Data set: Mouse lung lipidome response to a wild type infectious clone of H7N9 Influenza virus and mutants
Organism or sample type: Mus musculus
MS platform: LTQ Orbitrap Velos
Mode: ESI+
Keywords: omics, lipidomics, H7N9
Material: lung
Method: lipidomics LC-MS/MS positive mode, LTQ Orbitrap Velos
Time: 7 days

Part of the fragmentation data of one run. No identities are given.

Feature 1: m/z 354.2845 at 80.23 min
103.0611 | 100; 175.0773 | 74; 336.3934 | 7;
337.2385 | 30

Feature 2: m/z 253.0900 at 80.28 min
100.1122 | 5; 108.9265 | 45; 116.9680 | 6;
126.9370 | 11; 132.9627 | 16; 168.9839 | 100;
195.0356 | 8; 211.0306 | 20; 235.1670 | 5

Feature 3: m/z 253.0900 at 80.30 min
168.9928 | 7; 193.0831 | 16; 195.0298 | 20;
207.1870 | 9; 210.9518 | 100; 217.1727 | 10;
235.1347 | 57

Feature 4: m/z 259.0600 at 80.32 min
149.1243 | 4; 151.0905 | 7; 156.9644 | 13;
171.0371 | 7; 185.1777 | 10; 199.2014 | 13;
201.0977 | 17; 203.2334 | 6; 213.1888 | 12;
217.0243 | 38; 223.1649 | 6; 227.2051 | 9;
231.1574 | 12; 232.8406 | 4; 241.1181 | 100;
242.1440 | 31

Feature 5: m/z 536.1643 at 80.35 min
100.1122 | 8; 147.0655 | 5; 149.0448 | 56;
167.0552 | 11; 221.0840 | 13; 223.0631 | 11;
239.0941 | 5; 281.0510 | 82; 299.0616 | 100;
326.9656 | 7; 341.0180 | 11; 344.9762 | 22;
359.0284 | 15; 415.0363 | 46; 417.8564 | 5;
476.8716 | 5

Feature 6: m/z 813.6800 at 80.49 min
184.0413 | 100; 628.5800 | 10; 795.6691 | 29

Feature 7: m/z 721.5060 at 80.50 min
100.1121 | 6; 184.0730 | 100; 185.0766 | 12

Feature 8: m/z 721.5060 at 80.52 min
184.0839 | 60; 185.1133 | 11; 405.3811 | 7;
417.4958 | 8; 421.4252 | 9; 429.3445 | 9;
437.3528 | 9; 443.2680 | 11; 459.3724 | 10;
497.4495 | 9; 515.5008 | 8; 519.4823 | 15;
533.4164 | 29; 547.5236 | 18; 555.5715 | 8;
561.3715 | 8; 575.4381 | 8; 579.5490 | 8;
580.4708 | 12; 591.4797 | 15; 597.5465 | 10;
608.4075 | 11; 621.0787 | 7; 633.4172 | 8;
647.5216 | 19; 659.6770 | 9; 661.5466 | 65;
663.5093 | 30; 664.7493 | 18; 676.6635 | 10;
685.6556 | 14; 686.5850 | 12; 687.4193 | 8;
702.7034 | 30; 703.5806 | 100; 704.6307 | 13

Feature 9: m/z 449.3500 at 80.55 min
85.0839 | 21; 99.1372 | 23; 123.1426 | 5;
141.0433 | 78; 142.0855 | 67; 143.1169 | 14;
149.0713 | 4; 150.0127 | 7; 151.0565 | 5;
289.2237 | 36; 290.1927 | 100; 291.1563 | 96;
307.2839 | 9; 308.2064 | 25; 309.1766 | 34;
361.3276 | 5; 387.4054 | 5; 389.3232 | 27;
391.3454 | 11; 403.4047 | 7; 413.3431 | 11;
431.3550 | 90; 432.3003 | 9; 433.1953 | 12

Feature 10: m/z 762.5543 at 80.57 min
184.0102 | 30; 607.4200 | 9; 663.4883 | 100;
744.7216 | 6

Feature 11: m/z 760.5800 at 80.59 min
184.0198 | 100; 281.0157 | 10; 282.0818 | 5;
283.0346 | 6; 431.1091 | 7; 503.1353 | 5;
505.1632 | 12; 742.7675 | 18; 743.6583 | 7

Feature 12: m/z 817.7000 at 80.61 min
183.9812 | 100; 184.9295 | 17; 186.0196 | 6;
676.7429 | 4; 677.6141 | 5; 757.6792 | 10;
758.5897 | 4; 759.7499 | 6; 799.0739 | 6;
799.8104 | 34; 800.7898 | 7

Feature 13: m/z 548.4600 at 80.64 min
195.0995 | 6; 237.1490 | 4; 305.1882 | 9;
306.1631 | 16; 307.0176 | 5; 341.3333 | 7;
342.2281 | 6; 403.2906 | 4; 418.2027 | 13;
430.4553 | 5; 434.3719 | 4; 447.4641 | 8;
448.3574 | 20; 449.3566 | 47; 460.7892 | 6;
472.4154 | 6; 474.3942 | 4; 475.3398 | 11;
476.2511 | 5; 488.3585 | 30; 489.2764 | 12;
490.2592 | 20; 491.5351 | 4; 492.4665 | 4;
493.3094 | 8; 504.4822 | 7; 512.4216 | 6;
513.1966 | 16; 530.4188 | 100; 531.3538 | 63;
540.0493 | 12

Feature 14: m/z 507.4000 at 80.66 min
389.4080 | 5; 419.4951 | 5; 431.3592 | 4;
433.4425 | 4; 445.5328 | 6; 447.2818 | 22;
448.3662 | 14; 449.7042 | 43; 453.3728 | 4;
461.3434 | 13; 462.3780 | 70; 471.4827 | 13;
489.4665 | 100; 490.3327 | 15

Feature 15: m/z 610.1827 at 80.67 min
100.1122 | 4; 149.0448 | 16; 221.0840 | 27;
239.0945 | 12; 266.9983 | 5; 281.0510 | 16;
283.2632 | 9; 285.0094 | 28; 299.0616 | 18;
344.9760 | 5; 355.0696 | 100; 400.9842 | 12;
415.0364 | 10; 418.9951 | 6

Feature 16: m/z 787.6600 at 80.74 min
183.9918 | 100; 185.0854 | 5; 727.6713 | 9;
744.5031 | 6; 769.2035 | 12; 769.8168 | 40;
770.7048 | 4

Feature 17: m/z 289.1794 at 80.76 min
106.0437 | 30; 107.1308 | 22; 115.0613 | 6;
127.0309 | 5; 149.1155 | 4; 163.0776 | 5;
172.9979 | 5; 189.1042 | 4; 205.1189 | 13;
212.9965 | 5; 227.2781 | 7; 228.1446 | 21;
229.0360 | 54; 230.0121 | 17; 231.1345 | 9;
243.2192 | 13; 244.1883 | 5; 245.2382 | 7;
246.2186 | 6; 247.1348 | 12; 253.2076 | 9;
254.1468 | 5; 261.1454 | 6; 271.1290 | 100;
272.1359 | 26

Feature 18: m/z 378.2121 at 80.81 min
95.1309 | 9; 100.1264 | 18; 111.1010 | 8;
113.0630 | 15; 114.9834 | 15; 123.0839 | 11;
141.1060 | 10; 157.1583 | 13; 179.1213 | 6;
195.1228 | 5; 248.2148 | 16; 262.2141 | 8;
279.2497 | 9; 289.2578 | 11; 290.3532 | 10;
298.2950 | 7; 301.2971 | 6; 304.2341 | 5;
315.2467 | 8; 316.2459 | 5; 318.1635 | 38;
319.2117 | 21; 320.2113 | 22; 321.2107 | 5;
327.3358 | 6; 332.3096 | 11; 333.2444 | 6;
335.2890 | 7; 336.2289 | 7; 337.1969 | 5;
343.2921 | 11; 348.3864 | 5; 350.2888 | 10;
359.4053 | 33; 360.3015 | 100; 361.2170 | 67

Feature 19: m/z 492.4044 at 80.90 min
447.3682 | 14; 448.3665 | 100; 475.3946 | 16

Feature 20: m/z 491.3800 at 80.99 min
285.1900 | 5; 295.2616 | 5; 333.3567 | 8;
361.2459 | 7; 391.3634 | 4; 392.2754 | 12;
403.1913 | 17; 405.2029 | 4; 417.3187 | 8;
431.3631 | 25; 433.3122 | 14; 435.1667 | 14;
446.4564 | 5; 447.4561 | 6; 450.0234 | 6;
455.4359 | 11; 472.7569 | 5; 473.4322 | 100;
474.4648 | 18; 482.9957 | 10

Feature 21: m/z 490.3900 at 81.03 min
137.0255 | 5; 183.0479 | 6; 195.0692 | 4;
236.8857 | 6; 352.2845 | 5; 360.2909 | 6;
373.1601 | 4; 391.2178 | 85; 402.2126 | 7;
403.1489 | 4; 405.2646 | 4; 416.3654 | 7;
430.2861 | 13; 431.2916 | 9; 432.3313 | 10;
433.3096 | 7; 435.2062 | 8; 439.4228 | 4;
445.4052 | 28; 446.4045 | 4; 450.0484 | 8;
454.2483 | 8; 455.2011 | 21; 456.3564 | 6;
458.2454 | 4; 462.3433 | 5; 471.4397 | 10;
472.3529 | 100; 473.2781 | 56; 474.2496 | 5;
475.0743 | 5; 481.5816 | 10

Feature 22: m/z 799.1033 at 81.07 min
100.1118 | 9; 146.9814 | 13; 184.0730 | 100;
185.0766 | 10; 314.9239 | 8; 427.0577 | 5;
429.0651 | 32; 593.5869 | 7; 595.1926 | 5;
739.5642 | 7; 759.8739 | 4

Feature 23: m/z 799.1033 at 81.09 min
183.9988 | 44; 411.1651 | 7; 425.1242 | 6;
429.1080 | 12; 523.5182 | 6; 525.7188 | 11;
537.4006 | 8; 539.7289 | 8; 547.3853 | 6;
587.2871 | 7; 593.5280 | 6; 605.2028 | 8;
637.4762 | 7; 651.5869 | 8; 657.5820 | 34;
658.8185 | 17; 675.6013 | 8; 682.9045 | 7;
710.9921 | 13; 711.7467 | 10; 727.8324 | 7;
737.7565 | 6; 738.7252 | 11; 739.6576 | 100;
740.6868 | 36; 741.6523 | 11; 753.7482 | 9;
755.6299 | 24; 756.6060 | 16; 757.6721 | 8;
762.7775 | 6; 763.8641 | 10; 765.5551 | 6;
780.7159 | 59; 781.7639 | 97; 782.7228 | 10

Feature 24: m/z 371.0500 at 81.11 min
129.0374 | 12; 147.0063 | 11; 194.9726 | 12;
241.0872 | 10; 259.1454 | 36; 268.2299 | 4;
283.1441 | 5; 294.9509 | 6; 310.9880 | 6;
328.9886 | 54; 353.1688 | 19; 355.0835 | 100

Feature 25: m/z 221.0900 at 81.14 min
102.9524 | 5; 104.9680 | 12; 116.9680 | 9;
118.9836 | 100; 132.9992 | 5; 161.0304 | 54;
179.0410 | 21; 221.0873 | 80

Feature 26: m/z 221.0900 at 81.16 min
133.0530 | 10; 147.1287 | 4; 151.1204 | 11;
160.9887 | 44; 163.0193 | 17; 164.0086 | 4;
175.1901 | 18; 177.1306 | 6; 179.1173 | 21;
193.1557 | 13; 203.0717 | 100; 204.1454 | 4

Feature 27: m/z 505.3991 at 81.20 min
151.0933 | 5; 174.1262 | 4; 231.8387 | 7;
233.1526 | 5; 251.2680 | 4; 281.0512 | 7;
282.9681 | 8; 285.0761 | 5; 307.3466 | 5;
311.3885 | 5; 321.1850 | 7; 333.2252 | 4;
357.4253 | 7; 380.2633 | 6; 391.3744 | 11;
406.3642 | 4; 413.1830 | 5; 417.2667 | 16;
429.2856 | 4; 431.5038 | 9; 443.5046 | 5;
444.5401 | 6; 445.4043 | 22; 447.2766 | 45;
451.4492 | 4; 452.3415 | 6; 460.2442 | 8;
461.2562 | 5; 462.6956 | 8; 469.6677 | 9;
477.9494 | 6; 486.8375 | 9; 487.5009 | 100;
488.3172 | 26; 489.2571 | 4; 496.9952 | 23

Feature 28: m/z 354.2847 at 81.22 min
103.0947 | 100; 175.0836 | 72; 337.2706 | 31

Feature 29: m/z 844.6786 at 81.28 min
183.9956 | 100; 393.1739 | 8; 659.6484 | 4;
784.6578 | 8; 785.7145 | 5; 826.8962 | 23;
827.7811 | 7

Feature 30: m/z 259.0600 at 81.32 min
85.0662 | 5; 137.1070 | 6; 151.0949 | 9;
156.2000 | 5; 156.9513 | 18; 159.1530 | 7;
167.0574 | 7; 173.1255 | 6; 175.1752 | 23;
183.1391 | 6; 185.1687 | 16; 189.1957 | 8;
197.1822 | 7; 199.1515 | 37; 200.1001 | 8;
201.2407 | 11; 204.1216 | 5; 211.2131 | 5;
213.1186 | 20; 214.1483 | 7; 217.0298 | 80;
222.2634 | 6; 225.1454 | 7; 231.2296 | 5;
241.1840 | 100; 242.2837 | 70

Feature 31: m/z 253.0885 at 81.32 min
100.1121 | 8; 108.9265 | 79; 109.1011 | 4;
116.9679 | 11; 126.9371 | 16; 132.9628 | 22;
150.9732 | 6; 168.9839 | 100; 195.0360 | 8;
211.0307 | 18

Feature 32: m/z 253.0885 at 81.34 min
169.1182 | 13; 193.0698 | 15; 195.0406 | 23;
197.1426 | 4; 207.1868 | 7; 211.0100 | 100;
211.9761 | 6; 217.1836 | 11; 235.1768 | 60

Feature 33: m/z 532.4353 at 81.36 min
255.1616 | 4; 402.2289 | 4; 433.4069 | 31;
444.3765 | 5; 455.3648 | 5; 472.3704 | 6;
473.1404 | 5; 474.2438 | 12; 488.4098 | 5;
496.3729 | 4; 497.3822 | 6; 514.4393 | 49;
515.3610 | 100

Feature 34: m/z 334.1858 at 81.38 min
97.1129 | 40; 99.1094 | 18; 101.0811 | 52;
109.0593 | 21; 111.0042 | 22; 113.0797 | 39;
115.0877 | 26; 123.0511 | 31; 125.1210 | 9;
127.0588 | 8; 131.1084 | 9; 137.0771 | 7;
139.0936 | 9; 141.0229 | 6; 149.1420 | 30;
155.0126 | 14; 157.0719 | 10; 165.0993 | 8;
166.9777 | 20; 169.0024 | 29; 170.1705 | 6;
171.0491 | 33; 180.9939 | 14; 183.0441 | 8;
204.1840 | 8; 243.1168 | 7; 256.1383 | 11;
270.1838 | 7; 274.0828 | 33; 289.1402 | 6;
292.1321 | 6; 298.0854 | 7; 298.9899 | 18;
316.2284 | 96; 317.1960 | 100; 318.0576 | 6

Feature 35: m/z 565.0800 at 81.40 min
235.0773 | 7; 267.2653 | 10; 279.1944 | 6;
281.2787 | 19; 309.2779 | 17; 321.2368 | 6;
351.2315 | 9; 365.2048 | 6; 371.1019 | 100;
377.3143 | 9; 383.2025 | 6; 403.3095 | 18;
419.3447 | 11; 435.3265 | 8; 447.3830 | 6;
449.3521 | 7; 461.3871 | 6; 465.2856 | 10;
466.4741 | 6; 477.4838 | 9; 489.4669 | 7;
491.5407 | 9; 493.4322 | 7; 502.5073 | 7;
503.3978 | 8; 504.4162 | 15; 505.3643 | 39;
506.7222 | 10; 507.4265 | 13; 509.2440 | 6;
519.5115 | 6; 521.3806 | 8; 529.5380 | 16;
546.5236 | 49; 547.4312 | 91; 548.4815 | 22

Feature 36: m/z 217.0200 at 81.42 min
99.1065 | 8; 111.0529 | 8; 115.1177 | 6;
143.1171 | 6; 147.1588 | 22; 155.0382 | 41;
155.9688 | 14; 157.1440 | 100; 158.0308 | 29;
159.1138 | 14; 161.1770 | 14; 171.1457 | 9;
173.1449 | 61; 176.1104 | 47; 185.0754 | 8;
189.2223 | 14; 199.1363 | 94; 200.0870 | 6

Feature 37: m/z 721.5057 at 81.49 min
184.0730 | 100; 185.0764 | 14

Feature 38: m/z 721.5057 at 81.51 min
179.0303 | 5; 184.0429 | 39; 185.0814 | 11;
253.1373 | 5; 379.2795 | 6; 427.4302 | 6;
451.3141 | 6; 463.4583 | 5; 485.4068 | 6;
489.3847 | 11; 491.5853 | 9; 533.4753 | 7;
559.3710 | 10; 575.4409 | 5; 589.1233 | 7;
591.3453 | 13; 595.5383 | 8; 597.6616 | 11;
604.1169 | 6; 605.8429 | 6; 621.4941 | 7;
622.6309 | 6; 623.6310 | 11; 633.3339 | 8;
645.6022 | 9; 647.5931 | 20; 661.5244 | 48;
663.0494 | 11; 663.7084 | 11; 664.7374 | 7;
675.6375 | 9; 676.8271 | 6; 685.5973 | 9;
691.7920 | 7; 703.5050 | 100; 704.4750 | 19

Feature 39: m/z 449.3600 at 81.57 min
99.0832 | 24; 141.0608 | 85; 142.0597 | 58;
143.0878 | 17; 149.9977 | 4; 289.1529 | 36;
290.1336 | 94; 291.0999 | 100; 307.2882 | 6;
308.2637 | 25; 309.2003 | 34; 319.1952 | 5;
361.2531 | 5; 375.3741 | 5; 389.3506 | 19;
391.3913 | 15; 413.3360 | 7; 430.4311 | 5;
431.3626 | 71; 432.2899 | 15; 433.1368 | 13

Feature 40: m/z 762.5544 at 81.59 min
184.0403 | 33; 607.4349 | 10; 663.4866 | 100;
744.6987 | 8
